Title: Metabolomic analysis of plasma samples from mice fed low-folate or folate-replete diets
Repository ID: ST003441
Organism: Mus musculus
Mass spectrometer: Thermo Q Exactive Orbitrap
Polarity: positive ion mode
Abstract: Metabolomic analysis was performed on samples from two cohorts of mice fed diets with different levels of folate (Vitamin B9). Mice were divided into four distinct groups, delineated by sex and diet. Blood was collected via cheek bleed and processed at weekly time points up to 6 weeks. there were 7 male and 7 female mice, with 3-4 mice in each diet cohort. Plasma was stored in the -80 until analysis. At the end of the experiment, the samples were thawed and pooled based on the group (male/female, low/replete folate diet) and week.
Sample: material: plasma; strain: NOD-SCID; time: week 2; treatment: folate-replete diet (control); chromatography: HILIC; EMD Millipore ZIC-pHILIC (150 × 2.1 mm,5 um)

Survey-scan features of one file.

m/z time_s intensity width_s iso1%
796.582 348 1.1e5 14 -
429.207 348 1.0e5 14 -
141.123 348 8.3e4 14 -
186.160 349 1.1e5 34 -
84.620 349 1.1e5 34 -
87.175 349 1.1e5 7 -
99.055 349 1.0e5 29 -
212.128 349 7.8e4 15 -
187.058 350 1.9e5 10 -
303.071 350 1.4e5 16 -
204.088 350 1.2e5 12 -
226.118 350 1.0e5 20 -
172.097 350 1.0e5 28 -
126.091 350 7.8e4 34 -
226.107 350 7.7e4 15 -
200.128 350 7.6e4 10 -
164.071 352 2.1e5 13 -
872.447 352 1.7e5 14 -
169.097 352 1.1e5 14 -
210.899 352 1.0e5 29 -
336.180 352 9.9e4 9 -
205.121 353 6.5e5 12 -
85.076 353 2.8e5 8 -
102.091 353 2.6e5 8 -
77.073 353 2.4e5 16 -
269.955 353 1.8e5 12 -
123.040 353 8.7e4 15 -
101.071 353 8.5e4 20 -
267.957 354 1.6e5 17 -
74.068 354 1.0e5 20 -
145.105 354 9.9e4 7 -
192.131 354 9.8e4 35 -
272.160 354 9.5e4 16 -
98.060 354 8.8e4 44 -
208.108 354 8.8e4 41 -
204.105 355 2.5e5 15 -
190.107 355 1.8e5 34 -
115.087 355 1.8e5 16 -
189.087 355 1.6e5 10 -
179.024 355 1.4e5 12 -
